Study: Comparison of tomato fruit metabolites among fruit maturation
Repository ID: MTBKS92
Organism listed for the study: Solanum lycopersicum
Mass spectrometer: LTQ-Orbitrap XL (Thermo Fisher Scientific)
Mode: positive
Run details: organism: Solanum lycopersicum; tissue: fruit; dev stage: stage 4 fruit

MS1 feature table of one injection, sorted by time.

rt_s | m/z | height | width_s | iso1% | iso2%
3363 | 235.175 | 5.7e4 | 12 | - | -
3365 | 540.947 | 3.7e4 | 23 | - | -
3367 | 199.171 | 7.5e4 | 22 | - | -
3367 | 641.483 | 5.7e4 | 45 | 44 | -
3367 | 578.180 | 4.1e4 | 20 | - | -
3368 | 368.316 | 5.8e4 | 26 | - | -
3370 | 327.041 | 5.9e4 | 39 | - | -
3372 | 403.233 | 6.7e4 | 23 | 27 | -
3372 | 597.457 | 5.7e4 | 46 | 37 | -
3373 | 327.027 | 5.0e4 | 5 | - | -
3375 | 283.175 | 7.0e4 | 54 | - | -
3375 | 199.174 | 6.8e4 | 12 | - | -
3377 | 484.412 | 3.5e4 | 38 | - | -
3378 | 578.335 | 3.6e4 | 15 | - | -
3383 | 509.405 | 6.9e4 | 48 | 34 | -
3385 | 553.431 | 7.0e4 | 41 | 34 | -
3388 | 327.053 | 4.9e4 | 12 | - | -
3390 | 199.176 | 6.1e4 | 19 | - | -
3390 | 327.047 | 4.8e4 | 34 | - | -
3390 | 199.180 | 4.6e4 | 23 | - | -
3392 | 528.438 | 4.2e4 | 54 | - | -
3394 | 465.379 | 1.1e5 | 47 | 32 | -
3396 | 263.237 | 9.0e4 | 20 | - | -
3396 | 239.149 | 7.5e4 | 60 | - | -
3396 | 199.178 | 6.2e4 | 41 | - | -
3396 | 235.176 | 6.0e4 | 18 | - | -
3396 | 370.332 | 4.2e4 | 23 | - | -
3397 | 245.226 | 6.2e4 | 20 | - | -
3401 | 421.352 | 2.1e5 | 51 | - | -
3407 | 333.300 | 2.2e5 | 49 | 21 | -
3407 | 422.356 | 5.1e4 | 53 | - | -
3407 | 422.384 | 4.6e4 | 33 | 33 | -
3407 | 102.093 | 4.4e4 | 19 | - | -
3409 | 394.353 | 3.3e5 | 51 | 22 | -
3409 | 195.123 | 1.2e5 | 56 | - | -
3411 | 151.096 | 1.9e5 | 52 | - | -
3411 | 350.326 | 1.8e5 | 51 | 19 | -
3411 | 578.094 | 3.6e4 | 11 | - | -
3412 | 378.358 | 4.5e4 | 52 | 25 | -
3414 | 199.178 | 6.1e4 | 30 | - | -
3414 | 578.254 | 4.3e4 | 41 | - | -
3414 | 578.364 | 4.1e4 | 9 | - | -
3422 | 107.070 | 6.7e4 | 50 | - | -
3427 | 327.071 | 5.3e4 | 11 | - | -
3427 | 289.274 | 4.9e4 | 44 | 25 | -
3427 | 578.488 | 4.5e4 | 18 | - | -
3433 | 199.180 | 8.8e4 | 18 | - | -
3433 | 578.297 | 3.7e4 | 33 | - | -
3438 | 327.048 | 6.0e4 | 15 | - | -
3440 | 336.326 | 3.4e5 | 22 | 23 | -
3440 | 235.185 | 8.8e4 | 24 | - | -
3440 | 137.096 | 5.0e4 | 60 | - | -
3442 | 199.181 | 8.1e4 | 42 | - | -
3446 | 327.057 | 5.1e4 | 20 | - | -
3446 | 235.177 | 5.1e4 | 31 | - | -
3446 | 235.186 | 4.9e4 | 13 | - | -
3446 | 578.315 | 4.4e4 | 38 | - | -
3453 | 199.182 | 6.5e4 | 13 | - | -
3457 | 327.047 | 5.5e4 | 13 | - | -
3458 | 578.270 | 3.7e4 | 14 | - | -
3460 | 268.263 | 1.3e5 | 22 | 19 | -
3460 | 280.263 | 7.6e4 | 38 | 25 | -
3464 | 327.051 | 5.2e4 | 11 | - | -
3465 | 578.204 | 4.9e4 | 53 | - | -
3469 | 199.186 | 6.8e4 | 22 | - | -
3471 | 327.066 | 4.4e4 | 13 | - | -
3476 | 718.529 | 6.1e4 | 256 | - | -
3480 | 327.064 | 5.0e4 | 9 | - | -
3484 | 578.107 | 3.6e4 | 44 | - | -
3487 | 235.175 | 6.9e4 | 27 | - | -
3489 | 235.177 | 7.1e4 | 15 | - | -
3495 | 578.117 | 3.8e4 | 7 | - | -
3504 | 199.183 | 6.5e4 | 26 | - | -
3504 | 327.079 | 4.5e4 | 9 | - | -
3506 | 199.181 | 8.1e4 | 27 | - | -
3506 | 578.163 | 4.5e4 | 11 | - | -
3509 | 578.185 | 3.7e4 | 11 | - | -
3509 | 578.026 | 3.6e4 | 15 | - | -
3511 | 327.066 | 3.6e4 | 24 | - | -
3517 | 804.604 | 9.1e4 | 53 | 40 | -
3517 | 235.177 | 7.3e4 | 25 | - | -
3518 | 445.120 | 1.7e5 | 18 | 9 | 19
3518 | 464.129 | 1.1e5 | 20 | - | -
3518 | 371.101 | 8.9e4 | 18 | 38 | 23
3518 | 480.157 | 8.6e4 | 16 | 21 | 20
3518 | 223.064 | 6.3e4 | 18 | - | -
3518 | 297.082 | 5.3e4 | 18 | - | -
3518 | 446.119 | 4.0e4 | 16 | - | -
3518 | 149.045 | 4.0e4 | 18 | - | -
3522 | 167.055 | 6.3e4 | 20 | - | -
3524 | 534.937 | 4.4e4 | 36 | - | -
3527 | 327.060 | 3.6e4 | 9 | - | -
3529 | 235.188 | 3.5e4 | 58 | - | -
3536 | 327.047 | 6.1e4 | 29 | - | -
3536 | 578.256 | 5.1e4 | 11 | - | -
3536 | 578.308 | 3.7e4 | 13 | - | -
3538 | 673.529 | 2.3e5 | 63 | - | -
3538 | 199.184 | 7.4e4 | 26 | - | -
3547 | 327.051 | 6.9e4 | 11 | - | -
3547 | 235.176 | 6.6e4 | 22 | - | -
3547 | 578.009 | 4.9e4 | 7 | - | -
3549 | 818.914 | 3.8e4 | 27 | - | -
3551 | 760.578 | 2.4e5 | 55 | 43 | -
3551 | 811.418 | 7.8e4 | 146 | - | -
3555 | 235.175 | 6.1e4 | 11 | - | -
3557 | 123.080 | 1.4e5 | 1996 | - | -
3557 | 674.532 | 4.4e4 | 59 | - | -
3559 | 818.413 | 5.9e4 | 11 | 20 | -
3559 | 327.057 | 3.8e4 | 9 | - | -
3560 | 578.171 | 3.5e4 | 7 | - | -
3562 | 327.201 | 4.4e4 | 58 | - | -
3564 | 717.555 | 1.8e5 | 52 | 21 | -
3564 | 578.111 | 3.7e4 | 13 | - | -
3566 | 199.185 | 6.8e4 | 10 | - | -
3566 | 199.181 | 6.1e4 | 43 | - | -
3566 | 578.058 | 4.2e4 | 22 | - | -
3567 | 577.980 | 3.9e4 | 7 | - | -
3571 | 655.499 | 3.7e4 | 59 | 40 | -
3573 | 630.506 | 4.5e4 | 57 | - | -
3576 | 199.187 | 6.7e4 | 32 | - | -
3576 | 327.063 | 4.9e4 | 26 | - | -
3578 | 283.175 | 6.0e4 | 58 | - | -
3578 | 611.473 | 4.3e4 | 59 | 45 | -
3587 | 239.149 | 8.6e4 | 57 | - | -
3590 | 199.191 | 6.1e4 | 17 | - | -
3590 | 327.039 | 5.2e4 | 16 | - | -
3590 | 567.447 | 4.7e4 | 49 | 38 | -
3595 | 199.193 | 4.6e4 | 10 | - | -
3597 | 523.420 | 5.5e4 | 58 | - | -
3599 | 195.123 | 1.1e5 | 67 | - | -
3599 | 409.372 | 7.3e4 | 62 | - | -
3599 | 274.092 | 4.7e4 | 9 | - | -
3606 | 479.394 | 9.1e4 | 57 | - | -
3608 | 151.097 | 1.8e5 | 62 | - | -
3608 | 453.398 | 1.7e5 | 58 | - | -
3608 | 392.345 | 8.1e4 | 64 | - | -
3608 | 235.187 | 6.2e4 | 13 | - | -
3609 | 578.166 | 3.7e4 | 23 | - | -
3611 | 327.054 | 5.3e4 | 35 | - | -
3611 | 578.073 | 3.6e4 | 20 | - | -
3615 | 194.081 | 1.7e5 | 640 | - | -
3615 | 435.368 | 1.6e5 | 59 | 26 | -
3615 | 199.192 | 5.8e4 | 26 | - | -
3617 | 107.070 | 6.4e4 | 65 | - | -
3619 | 235.177 | 4.8e4 | 9 | - | -
3619 | 327.045 | 4.1e4 | 9 | - | -
3621 | 408.368 | 2.7e5 | 67 | - | -
3624 | 235.175 | 6.2e4 | 11 | - | -
3628 | 578.216 | 3.6e4 | 17 | - | -
3630 | 391.342 | 3.1e5 | 65 | - | -
3632 | 577.934 | 4.1e4 | 11 | - | -
3632 | 327.064 | 3.8e4 | 24 | - | -
3632 | 577.913 | 3.7e4 | 11 | - | -
3636 | 364.342 | 1.5e5 | 57 | - | -
3637 | 347.316 | 1.8e5 | 57 | 27 | -
3637 | 110.020 | 4.4e4 | 9 | - | -
3645 | 235.175 | 4.7e4 | 27 | - | -
3650 | 578.070 | 3.8e4 | 16 | - | -
3652 | 199.193 | 6.7e4 | 41 | - | -
3652 | 577.958 | 4.8e4 | 11 | - | -
3654 | 235.185 | 1.0e5 | 25 | - | -
3654 | 235.176 | 7.0e4 | 22 | - | -
3654 | 327.057 | 5.9e4 | 23 | - | -
3654 | 102.092 | 4.5e4 | 16 | - | -
3655 | 378.045 | 3.6e4 | 113 | - | -
3659 | 781.557 | 2.6e5 | 143 | - | -
3659 | 577.832 | 4.6e4 | 7 | - | -
3662 | 327.067 | 5.6e4 | 15 | - | -
3662 | 578.020 | 3.6e4 | 28 | - | -
3662 | 190.067 | 3.5e4 | 27 | - | -
3662 | 578.034 | 3.5e4 | 12 | - | -
3666 | 390.313 | 3.9e4 | 26 | - | -
3667 | 534.937 | 3.9e4 | 11 | 66 | -
3669 | 109.101 | 3.5e4 | 90 | - | -
3670 | 282.274 | 5.9e4 | 11 | - | -
3670 | 563.551 | 4.3e4 | 13 | 40 | -
3670 | 190.062 | 3.5e4 | 55 | - | -
3672 | 149.132 | 5.0e4 | 8 | - | -
3673 | 265.253 | 2.7e5 | 21 | 21 | -
3673 | 247.242 | 1.8e5 | 22 | 22 | -
3673 | 352.321 | 3.9e4 | 38 | - | -
3673 | 123.117 | 3.7e4 | 42 | - | -
3673 | 190.058 | 3.7e4 | 45 | - | -
3673 | 190.047 | 3.6e4 | 55 | - | -
3673 | 578.116 | 3.6e4 | 13 | - | -
3675 | 199.192 | 7.3e4 | 33 | - | -
3675 | 121.101 | 3.9e4 | 42 | - | -
3675 | 190.065 | 3.6e4 | 49 | - | -
3677 | 282.286 | 6.5e4 | 19 | - | -
3677 | 578.265 | 4.4e4 | 18 | - | -
3677 | 578.387 | 3.6e4 | 24 | - | -
3678 | 282.272 | 5.9e4 | 23 | - | -
3678 | 327.050 | 5.1e4 | 22 | - | -
3680 | 782.560 | 6.7e4 | 141 | 26 | -
3683 | 327.056 | 4.4e4 | 9 | - | -
3685 | 199.195 | 5.0e4 | 9 | - | -
3687 | 327.060 | 5.8e4 | 12 | - | -
3692 | 578.143 | 4.3e4 | 13 | - | -
3698 | 235.176 | 6.7e4 | 24 | - | -
3703 | 742.538 | 5.7e4 | 140 | - | -
3703 | 327.065 | 4.6e4 | 9 | - | -
3705 | 372.347 | 5.4e4 | 22 | - | -
3707 | 199.192 | 6.8e4 | 17 | - | -
3711 | 327.085 | 4.3e4 | 15 | - | -
3711 | 577.975 | 3.7e4 | 17 | 51 | -
3716 | 540.612 | 5.8e4 | 19 | 64 | -
3718 | 235.175 | 7.1e4 | 30 | - | -
3722 | 270.279 | 7.6e4 | 21 | 20 | -
3731 | 283.282 | 1.2e5 | 27 | - | -
3731 | 327.070 | 5.4e4 | 20 | - | -
3731 | 578.253 | 3.7e4 | 24 | - | -
3733 | 199.193 | 7.7e4 | 22 | - | -
3733 | 578.108 | 3.9e4 | 9 | - | -
3733 | 578.088 | 3.6e4 | 7 | - | -
3738 | 199.194 | 7.4e4 | 9 | - | -
3738 | 327.064 | 4.9e4 | 18 | - | -
3738 | 235.176 | 4.6e4 | 13 | - | -
3747 | 327.081 | 4.1e4 | 19 | - | -
3751 | 199.196 | 6.4e4 | 13 | - | -
3753 | 235.184 | 1.0e5 | 15 | - | -
3753 | 577.992 | 3.8e4 | 23 | 78 | -
3757 | 327.076 | 4.4e4 | 19 | - | -
3759 | 235.175 | 5.1e4 | 15 | - | -
3764 | 327.085 | 3.7e4 | 13 | - | -
3766 | 199.180 | 4.1e4 | 19 | - | -
3770 | 378.044 | 4.4e4 | 11 | - | -
3770 | 102.093 | 3.6e4 | 13 | - | -
3774 | 235.175 | 4.5e4 | 28 | - | -
3777 | 327.075 | 4.8e4 | 15 | - | -
3781 | 336.326 | 5.8e4 | 21 | - | -
3783 | 199.198 | 5.5e4 | 9 | - | -
3783 | 327.086 | 4.6e4 | 15 | - | -
3785 | 199.180 | 3.5e4 | 24 | - | -
3787 | 354.337 | 2.3e5 | 22 | 26 | -
3789 | 199.192 | 7.0e4 | 50 | - | -
3789 | 235.175 | 5.4e4 | 15 | - | -
3789 | 578.139 | 3.7e4 | 17 | - | -
3792 | 534.937 | 4.2e4 | 15 | - | -
3798 | 235.176 | 6.5e4 | 13 | - | -
3800 | 327.068 | 5.5e4 | 17 | - | -
3800 | 110.020 | 3.7e4 | 37 | - | -
3805 | 578.064 | 4.1e4 | 9 | - | -
3811 | 540.612 | 4.1e4 | 39 | 89 | -
3813 | 327.076 | 4.8e4 | 21 | - | -
3817 | 199.193 | 6.1e4 | 7 | - | -
3817 | 578.040 | 3.9e4 | 15 | - | -
3817 | 578.097 | 3.5e4 | 71 | - | -
3822 | 199.189 | 3.8e4 | 26 | - | -
3824 | 139.075 | 4.6e4 | 37 | - | -
3826 | 611.287 | 1.1e5 | 1615 | - | -
3826 | 327.057 | 3.9e4 | 17 | - | -
3828 | 171.102 | 4.1e4 | 328 | - | -
3830 | 235.176 | 7.4e4 | 13 | - | -
3830 | 327.071 | 5.3e4 | 17 | - | -
3832 | 199.191 | 6.5e4 | 43 | - | -
3832 | 235.187 | 4.9e4 | 35 | - | -
3832 | 577.750 | 4.0e4 | 17 | - | -
3832 | 231.106 | 3.7e4 | 65 | - | -
3834 | 327.080 | 5.6e4 | 11 | - | -
3848 | 327.062 | 5.6e4 | 17 | - | -
3848 | 256.082 | 4.3e4 | 155 | - | -
3854 | 577.999 | 3.9e4 | 11 | - | -
3858 | 327.042 | 4.4e4 | 11 | - | -
3862 | 578.198 | 3.9e4 | 11 | - | -
3862 | 578.125 | 3.7e4 | 13 | - | -
3865 | 199.186 | 4.4e4 | 15 | - | -
3865 | 578.238 | 4.1e4 | 11 | - | -
3869 | 147.031 | 6.9e4 | 1552 | - | -
3873 | 235.177 | 6.8e4 | 11 | - | -
3882 | 578.043 | 4.1e4 | 11 | - | -
3886 | 199.192 | 6.4e4 | 13 | - | -
3891 | 235.184 | 8.5e4 | 15 | - | -
3893 | 199.195 | 5.2e4 | 11 | - | -
3895 | 578.339 | 4.5e4 | 11 | - | -
3899 | 541.281 | 3.6e4 | 15 | - | -
3901 | 327.063 | 4.9e4 | 9 | - | -
3901 | 578.051 | 4.2e4 | 11 | - | -
3905 | 818.914 | 3.6e4 | 36 | - | -
3908 | 327.052 | 4.9e4 | 45 | - | -
3910 | 199.181 | 4.7e4 | 113 | - | -
3910 | 578.129 | 3.6e4 | 26 | - | -
3920 | 371.101 | 1.9e5 | 19 | - | -
3920 | 554.176 | 1.0e5 | 21 | - | -
3920 | 327.044 | 3.7e4 | 11 | - | -
3922 | 199.191 | 6.7e4 | 21 | - | -
3923 | 537.149 | 5.6e4 | 17 | 35 | -
3925 | 372.101 | 4.0e4 | 21 | - | -
3931 | 578.074 | 4.0e4 | 15 | - | -
3935 | 578.223 | 3.6e4 | 17 | - | -
3937 | 327.065 | 3.8e4 | 25 | - | -
3940 | 811.418 | 8.3e4 | 56 | - | -
3946 | 235.185 | 1.2e5 | 13 | 10 | -
3946 | 235.176 | 8.9e4 | 30 | - | -
3948 | 230.102 | 2.6e5 | 1467 | - | -
3948 | 248.113 | 4.7e4 | 701 | - | -
3952 | 327.037 | 4.1e4 | 9 | - | -
3952 | 535.271 | 3.6e4 | 32 | - | -
3959 | 199.189 | 5.4e4 | 8 | - | -
3959 | 327.047 | 4.5e4 | 34 | - | -
3976 | 327.066 | 4.3e4 | 17 | - | -
3982 | 199.180 | 4.6e4 | 34 | - | -
3993 | 199.181 | 8.1e4 | 24 | - | -
3993 | 235.187 | 4.8e4 | 19 | - | -
3995 | 327.059 | 6.0e4 | 37 | - | -
3995 | 578.205 | 4.4e4 | 15 | - | -
3996 | 199.182 | 8.0e4 | 19 | - | -
3996 | 578.214 | 4.0e4 | 19 | - | -
3998 | 235.173 | 3.6e4 | 9 | - | -
4000 | 327.063 | 4.1e4 | 9 | - | -
4002 | 327.070 | 4.3e4 | 13 | - | -
4008 | 284.295 | 3.4e5 | 22 | 20 | -
4013 | 540.947 | 3.5e4 | 30 | - | -
4017 | 228.196 | 3.5e4 | 19 | - | -
4019 | 577.931 | 4.3e4 | 19 | - | -
4023 | 327.073 | 3.9e4 | 8 | - | -
4029 | 235.176 | 5.6e4 | 58 | - | -
4032 | 534.937 | 4.0e4 | 36 | 86 | -
4038 | 327.042 | 6.6e4 | 10 | - | -
4038 | 578.044 | 5.7e4 | 8 | - | -
4038 | 199.181 | 3.8e4 | 40 | - | -
4038 | 578.008 | 3.7e4 | 11 | - | -
4042 | 327.057 | 4.8e4 | 19 | - | -
4046 | 577.817 | 3.9e4 | 11 | - | -
4053 | 235.175 | 6.4e4 | 31 | - | -
4055 | 625.275 | 7.5e4 | 2541 | - | -
4055 | 338.342 | 6.5e4 | 32 | - | -
4055 | 199.173 | 5.4e4 | 10 | - | -
4057 | 384.347 | 5.4e4 | 36 | 29 | -
4057 | 104.107 | 3.6e4 | 8 | - | -
4059 | 540.612 | 5.6e4 | 47 | - | -
4061 | 199.174 | 4.5e4 | 29 | - | -
4067 | 310.310 | 9.9e4 | 21 | 25 | -
4067 | 535.271 | 3.9e4 | 32 | - | -
4068 | 199.176 | 6.0e4 | 11 | - | -
4068 | 327.067 | 4.7e4 | 48 | - | -
4078 | 327.073 | 5.9e4 | 11 | - | -
4078 | 199.169 | 4.2e4 | 15 | - | -
4078 | 577.972 | 3.7e4 | 23 | - | -
4080 | 199.171 | 6.1e4 | 15 | - | -
4087 | 578.035 | 4.0e4 | 8 | - | -
4097 | 199.170 | 6.4e4 | 17 | - | -
4104 | 197.117 | 3.9e4 | 40 | - | -
4112 | 730.538 | 6.7e4 | 76 | 49 | -
4114 | 235.185 | 1.3e5 | 11 | - | -
4114 | 235.169 | 4.6e4 | 13 | - | -
4114 | 378.044 | 4.4e4 | 13 | - | -
4116 | 235.175 | 7.5e4 | 10 | - | -
4127 | 327.063 | 4.9e4 | 19 | - | -
4133 | 199.171 | 5.9e4 | 38 | - | -
4133 | 327.068 | 5.3e4 | 13 | - | -
4135 | 235.176 | 6.4e4 | 15 | - | -
4137 | 199.168 | 5.6e4 | 29 | - | -
4137 | 219.076 | 4.8e4 | 930 | - | -
4139 | 127.039 | 1.0e5 | 296 | - | -
4139 | 327.075 | 3.8e4 | 12 | - | -
4143 | 235.185 | 7.9e4 | 38 | - | -
4148 | 235.176 | 6.3e4 | 17 | - | -
4152 | 327.091 | 4.8e4 | 13 | - | -
4154 | 199.169 | 6.2e4 | 36 | - | -
4158 | 578.142 | 4.4e4 | 8 | - | -
4164 | 578.067 | 4.1e4 | 25 | - | -
4167 | 327.081 | 4.5e4 | 9 | - | -
4171 | 336.326 | 3.5e4 | 15 | - | -
4173 | 534.937 | 4.6e4 | 40 | - | -
4187 | 199.169 | 4.8e4 | 15 | - | -
4189 | 613.483 | 7.6e4 | 17 | - | -
4189 | 327.066 | 5.0e4 | 23 | - | -
4194 | 954.615 | 1.0e5 | 19 | 48 | 16
4194 | 833.518 | 8.7e4 | 77 | - | -
4196 | 573.488 | 9.7e4 | 94 | - | -
4196 | 235.175 | 5.9e4 | 19 | - | -
4196 | 199.164 | 5.2e4 | 19 | - | -
4196 | 851.548 | 4.1e4 | 71 | - | -
4198 | 235.185 | 7.8e4 | 31 | 21 | -
4200 | 327.069 | 4.8e4 | 19 | - | -
4204 | 850.544 | 7.5e4 | 103 | - | -
4212 | 534.937 | 5.4e4 | 10 | - | -
4212 | 834.521 | 4.1e4 | 83 | - | -
4212 | 545.944 | 3.5e4 | 10 | 65 | -
4214 | 578.075 | 5.0e4 | 13 | - | -
4217 | 327.073 | 4.2e4 | 23 | - | -
4219 | 578.032 | 3.5e4 | 15 | - | -
4221 | 540.612 | 6.8e4 | 25 | - | -
4223 | 199.166 | 6.5e4 | 12 | - | -
4225 | 534.937 | 3.9e4 | 10 | - | -
4229 | 235.177 | 5.9e4 | 12 | - | -
4231 | 327.050 | 4.7e4 | 12 | - | -
4235 | 199.161 | 4.8e4 | 10 | - | -
4242 | 204.087 | 4.8e4 | 415 | - | -
4244 | 327.054 | 6.1e4 | 15 | - | -
4246 | 578.041 | 3.7e4 | 21 | - | -
4250 | 327.043 | 4.2e4 | 21 | - | -
4252 | 235.187 | 4.4e4 | 25 | - | -
4260 | 758.570 | 4.5e4 | 109 | - | -
4262 | 730.538 | 5.0e4 | 92 | - | -
4265 | 199.167 | 5.4e4 | 19 | - | -
4267 | 235.187 | 4.9e4 | 17 | - | -
4269 | 235.174 | 5.4e4 | 15 | - | -
4273 | 577.994 | 3.7e4 | 21 | - | -
4277 | 199.162 | 4.8e4 | 15 | - | -
